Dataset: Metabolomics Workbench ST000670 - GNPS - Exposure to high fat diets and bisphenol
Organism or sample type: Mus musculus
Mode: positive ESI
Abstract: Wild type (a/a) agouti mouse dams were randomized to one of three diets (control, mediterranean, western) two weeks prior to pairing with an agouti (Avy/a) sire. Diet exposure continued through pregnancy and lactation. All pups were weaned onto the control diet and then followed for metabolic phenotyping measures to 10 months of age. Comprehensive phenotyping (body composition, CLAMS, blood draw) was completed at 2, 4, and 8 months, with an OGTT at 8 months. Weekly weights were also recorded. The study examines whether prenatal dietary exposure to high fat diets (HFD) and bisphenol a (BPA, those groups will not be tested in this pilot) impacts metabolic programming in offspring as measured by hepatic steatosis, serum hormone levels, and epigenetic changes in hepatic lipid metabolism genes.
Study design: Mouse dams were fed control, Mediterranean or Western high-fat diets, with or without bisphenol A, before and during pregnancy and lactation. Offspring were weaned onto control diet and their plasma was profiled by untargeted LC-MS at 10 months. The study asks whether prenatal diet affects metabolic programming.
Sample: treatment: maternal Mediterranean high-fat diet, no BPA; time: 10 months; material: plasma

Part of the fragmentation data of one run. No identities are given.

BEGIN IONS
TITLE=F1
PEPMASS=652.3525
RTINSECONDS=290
279.113 5
509.184 13
525.477 4
565.244 10
621.311 100
635.318 9
635.524 4
652.354 64
END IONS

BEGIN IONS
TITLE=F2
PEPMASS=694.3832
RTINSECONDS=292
74.097 4
579.533 14
621.309 5
679.362 100
END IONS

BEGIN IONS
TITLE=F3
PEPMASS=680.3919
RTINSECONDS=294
59.062 42
223.052 8
271.205 4
279.114 8
335.176 5
397.059 4
453.123 20
509.186 55
565.248 26
621.311 100
END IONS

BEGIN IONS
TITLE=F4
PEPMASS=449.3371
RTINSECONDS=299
59.062 100
301.138 4
413.266 83
449.338 72
END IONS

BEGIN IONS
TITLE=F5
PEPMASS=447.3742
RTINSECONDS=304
149.022 18
167.033 7
279.158 5
309.308 5
391.284 43
419.319 5
429.391 100
436.341 48
447.377 29
END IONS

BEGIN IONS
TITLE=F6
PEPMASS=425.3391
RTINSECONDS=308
149.023 100
167.034 8
279.158 6
391.285 20
425.340 24
END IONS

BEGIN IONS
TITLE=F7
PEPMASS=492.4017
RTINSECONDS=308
102.128 45
149.023 47
209.080 4
251.052 7
307.121 15
363.171 10
391.285 37
425.298 6
425.339 100
425.370 5
475.292 25
492.401 22
END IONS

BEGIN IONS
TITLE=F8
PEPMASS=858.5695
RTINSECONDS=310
59.062 7
576.271 3
632.331 2
673.515 6
688.396 8
744.456 5
782.566 4
817.548 11
845.579 58
845.675 3
858.573 100
END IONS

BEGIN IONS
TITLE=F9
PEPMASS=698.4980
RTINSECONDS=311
514.461 57
515.466 31
638.450 100
639.457 39
656.169 13
END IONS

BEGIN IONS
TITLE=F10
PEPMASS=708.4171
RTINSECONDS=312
88.112 9
514.460 10
515.465 20
638.456 12
639.458 32
656.171 8
697.528 24
698.529 100
708.418 59
END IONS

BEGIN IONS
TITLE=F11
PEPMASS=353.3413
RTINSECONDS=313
59.064 15
69.072 44
127.085 19
149.021 34
313.175 100
313.224 30
313.274 10
END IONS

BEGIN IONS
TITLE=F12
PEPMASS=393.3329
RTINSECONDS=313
57.070 4
71.088 4
121.028 5
149.022 84
149.039 13
150.026 94
151.028 95
167.032 23
168.038 5
169.038 16
348.328 8
353.182 12
353.258 4
353.331 19
353.358 100
393.334 81
END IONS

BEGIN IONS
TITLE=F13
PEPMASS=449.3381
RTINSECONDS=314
59.062 100
149.023 50
167.033 9
279.157 11
301.141 8
361.094 4
391.284 53
413.265 53
417.160 6
436.342 85
449.340 27
END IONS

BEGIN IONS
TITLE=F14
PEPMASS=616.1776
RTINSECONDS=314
147.019 1
165.031 3
215.086 1
229.006 2
361.097 3
391.287 12
413.266 8
417.160 18
419.169 1
419.298 2
436.335 9
436.370 1
445.393 10
449.340 12
485.225 1
487.241 8
487.362 4
487.386 2
557.166 12
614.229 1
616.175 100
END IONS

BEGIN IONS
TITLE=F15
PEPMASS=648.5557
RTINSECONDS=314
337.253 6
355.264 21
373.273 28
391.283 39
417.161 9
436.342 5
498.145 4
557.161 27
616.176 100
616.477 10
648.555 10
END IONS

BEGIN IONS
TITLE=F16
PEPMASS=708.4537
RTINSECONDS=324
88.113 10
340.357 8
505.393 1
525.508 2
621.347 12
649.501 2
706.154 1
706.191 1
708.451 100
END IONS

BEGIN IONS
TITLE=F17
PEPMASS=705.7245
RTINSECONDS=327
184.073 49
340.358 10
366.374 11
701.559 100
705.724 8
END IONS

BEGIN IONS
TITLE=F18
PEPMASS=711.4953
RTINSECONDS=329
59.062 8
469.365 43
528.474 59
652.466 85
653.443 32
656.172 11
698.499 100
END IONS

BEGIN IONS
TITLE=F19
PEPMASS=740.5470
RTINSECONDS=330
528.475 13
652.467 20
698.503 5
711.538 100
740.544 13
END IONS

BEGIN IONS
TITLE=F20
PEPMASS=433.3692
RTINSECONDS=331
127.074 14
163.147 6
165.091 14
166.092 13
167.070 4
167.096 5
192.111 4
289.293 7
307.299 7
403.359 5
413.339 4
431.264 6
431.351 17
431.380 100
433.367 73
END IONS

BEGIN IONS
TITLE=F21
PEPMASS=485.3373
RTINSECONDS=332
59.061 33
401.366 24
419.359 6
429.370 60
429.398 5
447.349 92
447.383 77
461.300 12
461.365 13
461.401 100
461.453 12
467.361 5
468.332 9
END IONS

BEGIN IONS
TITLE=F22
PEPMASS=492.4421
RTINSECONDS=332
102.128 17
149.023 5
165.090 8
251.045 6
363.173 6
429.372 100
447.347 31
461.394 4
475.297 6
485.302 5
485.346 17
492.440 84
END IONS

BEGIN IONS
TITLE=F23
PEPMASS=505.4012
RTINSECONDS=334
59.062 75
156.140 7
203.129 11
216.159 14
279.087 9
325.307 8
383.329 50
427.363 5
500.369 5
500.396 7
500.430 100
END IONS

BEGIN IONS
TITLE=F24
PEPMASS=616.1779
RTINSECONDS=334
216.157 2
300.260 1
349.346 2
383.328 8
427.375 2
498.140 1
500.372 2
500.406 2
500.431 15
505.399 13
505.420 2
505.452 7
557.160 11
616.175 100
END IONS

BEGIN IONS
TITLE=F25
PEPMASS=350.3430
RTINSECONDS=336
86.096 4
88.115 1
112.078 4
149.023 18
205.092 7
217.071 2
261.194 10
313.195 13
313.254 17
350.344 100
END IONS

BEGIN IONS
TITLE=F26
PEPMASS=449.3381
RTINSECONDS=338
59.062 68
149.024 16
301.143 10
391.284 32
413.267 100
431.278 6
449.338 35
END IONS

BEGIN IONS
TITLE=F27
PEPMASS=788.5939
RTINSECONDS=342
184.072 37
219.174 27
569.454 4
730.537 100
752.522 31
784.577 71
788.602 63
END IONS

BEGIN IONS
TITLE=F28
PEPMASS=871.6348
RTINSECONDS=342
88.112 6
184.073 20
854.569 100
END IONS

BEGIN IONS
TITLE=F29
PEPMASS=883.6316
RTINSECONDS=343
100.112 5
782.568 8
854.570 65
871.615 100
883.632 92
END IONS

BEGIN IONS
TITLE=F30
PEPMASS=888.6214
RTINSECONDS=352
184.073 17
627.535 5
628.538 35
830.570 100
888.620 20
END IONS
